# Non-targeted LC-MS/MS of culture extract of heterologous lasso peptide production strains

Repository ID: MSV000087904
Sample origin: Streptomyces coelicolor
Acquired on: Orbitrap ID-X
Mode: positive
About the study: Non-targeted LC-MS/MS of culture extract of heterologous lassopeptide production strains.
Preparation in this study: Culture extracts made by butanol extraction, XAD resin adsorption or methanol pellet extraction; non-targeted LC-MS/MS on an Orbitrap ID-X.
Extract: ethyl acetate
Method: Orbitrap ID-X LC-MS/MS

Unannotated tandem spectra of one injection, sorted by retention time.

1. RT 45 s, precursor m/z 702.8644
90.9780	32
132.9200	6
158.9668	33
226.9559	100
362.9323	15
552.4052	7
553.6273	6

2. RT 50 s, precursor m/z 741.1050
182.0512	4
230.0735	13
283.9943	21
302.0049	12
387.0058	3
415.0014	5
416.0089	4
433.0121	10
463.0227	38
464.0305	7
480.9098	3
480.9493	4
481.0331	99
511.9610	4
512.0521	100
513.0596	6
710.0891	1
741.1146	2

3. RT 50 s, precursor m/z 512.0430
138.0220	13
182.0485	32
198.0438	5
212.0587	5
230.0700	74
230.0956	4
252.9709	6
253.9789	5
283.9899	100
300.9936	3
302.0005	48
386.9997	7
414.9957	7
416.0037	3
433.0038	9
463.0155	28
481.0261	41
512.0455	10

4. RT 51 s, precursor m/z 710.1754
124.0671	6
153.1891	5
252.0559	100
337.4107	6
481.1193	22
596.1041	7

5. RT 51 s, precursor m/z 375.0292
68.0494	5
160.9762	5
170.9978	7
189.0081	16
204.2119	4
234.9609	12
239.0727	4
239.9623	6
252.9709	100
269.9732	6
270.9807	5
300.9930	43
302.0020	6

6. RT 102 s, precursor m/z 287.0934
68.9702	4
107.0105	4
110.9470	4
124.0130	9
167.0319	6
171.0458	23
193.0841	23
202.1560	4
223.0951	100
287.0940	86

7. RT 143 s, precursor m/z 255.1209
55.0545	14
55.9346	4
57.0701	12
67.0544	11
69.0702	9
79.0547	10
81.0703	15
91.0548	5
93.0704	11
95.0496	4
95.0860	13
105.0703	5
107.0861	11
109.1016	5
255.1228	100

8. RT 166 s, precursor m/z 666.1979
254.0007	10
314.0353	5
315.0438	7
316.0089	5
316.0519	90
316.0894	6
320.0467	7
330.0310	100
332.0463	20
333.0549	56
334.0620	9
348.0410	18
350.0575	12
358.0615	9
360.0425	6
361.0506	10
366.0534	5
406.0829	6

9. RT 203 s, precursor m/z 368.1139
70.0649	8
73.0105	54
86.0601	2
104.0528	3
107.9518	1
116.0528	100
118.0321	15
119.8931	2
128.0706	2
146.0271	4
206.0307	2
249.0730	4
368.1159	2

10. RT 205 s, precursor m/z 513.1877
70.0650	5
73.0105	25
104.0521	5
116.0528	100
147.0588	10
161.1234	3
249.0734	11
263.1069	10
294.0956	4
513.1882	10

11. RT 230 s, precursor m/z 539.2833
134.3131	5
149.7829	12
244.5417	5
281.1374	100
282.1407	98
410.1130	5

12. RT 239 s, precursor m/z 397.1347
109.1002	6
142.9823	5
154.9821	24
164.1695	5
172.9922	9
173.7850	4
192.9981	5
196.9932	18
207.0504	5
211.0078	5
223.0091	6
225.0608	19
246.9716	5
251.0778	8
253.0196	20
281.0880	100
397.1322	8
